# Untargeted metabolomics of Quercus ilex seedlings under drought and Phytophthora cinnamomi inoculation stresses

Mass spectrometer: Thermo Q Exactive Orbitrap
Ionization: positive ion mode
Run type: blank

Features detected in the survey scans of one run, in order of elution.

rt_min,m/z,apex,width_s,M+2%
12.31,106.9993,3.8e5,4,-
12.32,133.0396,9.4e5,7,-
12.32,318.1176,5.2e5,2,-
12.32,349.1827,5.0e5,8,-
12.32,214.9881,4.3e5,20,-
12.32,281.1720,4.0e5,2,-
12.32,253.1771,3.8e5,4,-
12.32,331.1582,3.6e5,8,-
12.32,297.2398,3.6e5,4,-
12.32,301.1589,3.2e5,2,-
12.32,231.9635,4.9e5,14,-
12.32,227.9693,4.2e5,5,-
12.33,76.0472,4.4e5,15,-
12.33,101.0595,3.8e5,5,-
12.33,201.1018,9.5e5,4,-
12.33,133.0301,8.5e5,4,-
12.33,195.0986,6.5e5,119,-
12.33,213.1457,6.3e5,74,-
12.33,128.0680,4.1e5,4,-
12.34,430.9129,1.7e6,116,-
12.34,89.1152,5.1e5,90,-
12.35,158.1536,2.1e6,150,-
12.35,116.9909,9.5e5,3,-
12.35,316.2115,4.7e5,19,-
12.35,73.0132,4.1e5,2,-
12.35,193.1309,3.9e5,3,-
12.35,139.0543,3.3e5,3,-
12.35,267.1564,3.3e5,2,-
12.35,215.1249,1.4e6,172,-
12.35,269.1355,5.4e5,102,-
12.36,133.0293,9.2e5,8,-
12.36,167.9878,4.9e5,16,-
12.36,257.1355,4.2e5,8,-
12.36,201.1221,5.7e5,17,-
12.36,133.0411,4.0e5,2,-
12.36,128.1431,4.0e5,5,-
12.36,281.1721,4.0e5,2,-
12.36,403.1905,3.8e5,18,-
12.37,185.1062,5.4e5,6,-
12.37,242.9248,5.0e5,31,-
12.37,159.9679,4.5e5,17,-
12.37,502.8389,4.4e5,2,-
12.37,487.3596,4.4e5,9,-
12.37,337.2345,4.0e5,6,-
12.37,346.9099,3.8e5,2,-
12.37,492.8325,3.6e5,3,-
12.37,72.0806,3.5e5,4,-
12.38,88.0755,1.5e6,256,-
12.38,228.9780,4.4e5,6,-
12.38,231.0111,3.5e5,4,-
12.38,156.0264,3.4e5,3,-
12.38,217.1041,1.9e6,143,-
12.38,225.1092,8.3e5,123,-
12.38,155.0007,5.2e5,30,-
12.38,223.0937,5.1e5,18,-
12.39,136.0731,5.2e5,102,-
12.39,153.0519,5.0e5,75,-
12.39,223.1301,4.0e5,10,-
12.40,362.9256,2.3e6,113,-
12.40,201.0999,1.0e6,9,-
12.40,127.0726,5.2e5,18,-
12.40,267.1199,4.2e5,7,-
12.40,150.1275,4.0e5,7,-
12.40,508.8562,3.7e5,4,-
12.41,124.9721,4.7e5,2,-
12.41,324.2164,4.0e5,6,-
12.41,113.0958,4.1e5,6,-
12.41,214.9882,4.0e5,2,-
12.41,96.0418,4.0e5,9,-
12.41,311.2552,3.9e5,3,-
12.42,214.9986,5.2e5,14,-
12.42,87.0830,4.9e5,2,-
12.42,140.0680,3.9e5,3,-
12.42,346.9571,3.8e5,3,-
12.42,256.8894,3.4e5,3,-
12.42,217.0679,4.2e5,3,-
12.43,257.1355,3.6e5,5,-
12.43,346.9103,3.4e5,1,-
12.43,201.0999,9.9e5,7,-
12.43,203.1832,5.6e5,104,-
12.43,104.0097,3.3e5,2,-
12.44,129.0030,3.2e5,2,-
12.45,129.0300,1.8e6,91,-
12.45,124.9721,4.1e5,2,-
12.45,139.9876,3.6e5,3,-
12.45,241.1771,3.4e5,3,-
12.46,223.1300,4.6e5,3,-
12.46,284.9864,4.1e5,2,-
12.46,184.1692,9.7e5,117,-
12.46,112.0755,7.4e5,45,-
12.46,161.0562,5.0e5,49,-
12.46,124.0754,4.7e5,16,-
12.46,289.9249,4.3e5,15,-
12.46,225.9994,4.2e5,3,-
12.46,128.1431,3.8e5,4,-
12.47,217.0742,7.5e5,49,-
12.47,563.4637,9.0e5,3,-
12.47,187.0077,3.2e5,3,-
12.48,231.9636,4.7e5,18,-
12.48,231.0111,3.7e5,3,-
12.48,104.1067,3.2e5,2,-
12.48,181.0830,7.5e5,104,-
12.48,969.7383,4.4e5,8,-
12.48,114.0398,4.0e5,5,-
12.48,214.9883,3.9e5,3,-
12.49,216.9222,7.7e5,96,-
12.49,164.0011,4.7e5,3,-
12.49,200.9735,4.2e5,7,-
12.49,90.0912,4.2e5,12,-
12.49,253.1771,4.1e5,5,-
12.49,71.9880,3.7e5,4,-
12.49,133.0300,9.2e5,2,-
12.49,180.0333,4.3e5,2,-
12.49,227.9693,4.2e5,8,-
12.50,634.8751,4.3e5,8,-
12.50,131.1621,4.0e5,3,-
12.50,133.0411,3.5e5,4,-
12.50,349.1826,4.5e5,8,-
12.50,240.9248,4.2e5,2,-
12.50,241.1769,3.6e5,4,-
12.51,149.0199,8.1e5,7,-
12.51,201.1221,4.9e5,4,-
12.51,197.1146,4.5e5,18,-
12.51,696.8455,3.7e5,4,-
12.51,133.0300,1.1e6,1,-
12.51,133.0296,9.0e5,10,-
12.51,434.8515,6.5e5,63,-
12.51,241.0288,4.4e5,10,-
12.51,346.8588,4.3e5,3,-
12.51,337.2344,3.6e5,3,-
12.51,113.0958,3.5e5,3,-
12.52,589.4794,8.1e5,3,-
12.52,157.0467,6.8e5,89,-
12.52,124.9373,5.1e5,2,-
12.52,217.0466,5.0e5,45,-
12.52,124.9722,4.5e5,6,-
12.52,278.8928,4.2e5,4,-
12.52,566.8380,3.8e5,2,-
12.52,128.0554,3.1e5,3,-
12.53,213.1092,1.0e6,147,-
12.53,242.9248,5.0e5,8,-
12.53,302.9363,4.2e5,5,-
12.53,563.4640,5.3e5,2,-
12.53,346.9101,4.9e5,8,-
12.53,306.8709,3.9e5,4,-
12.53,123.0994,3.8e5,3,-
12.53,85.9628,3.7e5,3,-
12.53,214.9884,3.6e5,2,-
12.54,122.0809,4.1e5,8,-
12.54,170.9573,6.8e5,93,-
12.54,235.0098,4.4e5,13,-
12.54,136.0041,3.9e5,14,-
12.54,128.1431,3.8e5,3,-
12.54,331.1583,3.7e5,6,-
12.54,172.0363,3.6e5,4,-
12.55,123.0801,7.9e5,108,-
12.55,217.0681,3.7e5,5,-
12.55,267.9248,8.7e5,113,-
12.55,443.3334,5.5e5,37,-
12.55,128.0190,3.7e5,2,-
12.56,133.0293,8.9e5,3,-
12.56,240.9249,4.5e5,6,-
12.56,153.0788,4.1e5,6,-
12.57,253.9455,1.3e6,107,-
12.57,201.0995,1.0e6,8,-
12.57,258.9264,7.6e5,62,-
12.57,187.0936,6.5e5,104,-
12.57,927.6918,5.9e5,36,-
12.57,120.9943,5.8e5,5,-
12.57,314.9309,7.9e5,92,-
12.57,271.1511,7.5e5,69,-
12.57,173.9611,4.3e5,5,-
12.57,131.1621,3.9e5,2,-
12.57,230.8895,3.5e5,2,-
12.58,133.0396,1.0e6,18,-
12.58,241.1406,5.2e5,77,-
12.58,96.0418,4.7e5,14,-
12.58,167.0676,4.5e5,9,-
12.58,169.0466,8.3e5,88,-
12.58,287.1322,6.1e5,124,-
12.58,229.1407,5.3e5,30,-
12.58,318.1178,5.1e5,15,-
12.58,177.9573,4.3e5,13,-
12.58,324.2164,4.1e5,12,-
12.59,149.0057,2.1e6,123,-
12.59,133.0293,1.1e6,9,-
12.59,201.9866,4.0e5,3,-
12.59,339.2355,3.8e5,3,-
12.59,129.0030,3.0e5,2,-
12.60,259.0936,5.1e5,6,-
12.60,255.1560,8.7e5,129,-
12.60,346.9569,4.3e5,6,-
12.60,502.8391,4.3e5,5,-
12.60,225.9993,4.0e5,6,-
12.60,566.8366,3.7e5,2,-
12.60,104.1067,3.7e5,6,-
12.61,368.8916,1.1e6,45,-
12.61,143.0381,5.8e5,93,-
12.61,164.0011,4.0e5,4,-
12.61,253.1768,3.7e5,2,-
